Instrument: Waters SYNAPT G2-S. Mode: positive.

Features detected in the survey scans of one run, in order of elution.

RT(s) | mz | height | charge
11 | 983.236 | 9.9e2 | -
12 | 875.231 | 1.0e3 | -
12 | 909.217 | 1.3e3 | -
12 | 486.483 | 1.4e3 | -
20 | 800.208 | 1.0e3 | -
20 | 983.230 | 1.1e3 | -
20 | 1130.264 | 1.0e3 | -
27 | 949.241 | 1.5e3 | -
27 | 688.168 | 1.1e3 | 1
28 | 1171.284 | 1.1e3 | -
29 | 1058.243 | 9.6e2 | -
30 | 875.227 | 1.3e3 | -
30 | 835.199 | 1.3e3 | -
30 | 950.239 | 1.1e3 | -
30 | 800.216 | 9.6e2 | -
32 | 1022.258 | 1.5e3 | -
38 | 160.047 | 1.2e3 | -
38 | 1129.268 | 9.0e2 | -
40 | 1054.246 | 1.4e3 | -
41 | 907.225 | 1.2e3 | -
43 | 514.519 | 1.1e3 | -
49 | 1095.271 | 1.2e3 | -
49 | 1128.261 | 1.0e3 | -
49 | 949.233 | 1.1e3 | -
50 | 98.974 | 9.2e2 | -
50 | 1021.263 | 8.8e2 | -
51 | 981.235 | 1.8e3 | -
57 | 1130.266 | 8.9e2 | -
60 | 983.228 | 1.1e3 | -
63 | 1171.287 | 9.0e2 | -
63 | 98.974 | 9.0e2 | -
68 | 78.985 | 1.2e3 | -
69 | 1096.273 | 1.1e3 | -
69 | 1056.245 | 1.5e3 | -
69 | 761.183 | 1.3e3 | -
69 | 1129.261 | 1.1e3 | -
70 | 1097.272 | 9.2e2 | 1
70 | 949.239 | 1.4e3 | -
71 | 1131.259 | 8.9e2 | -
72 | 486.483 | 1.0e3 | 1
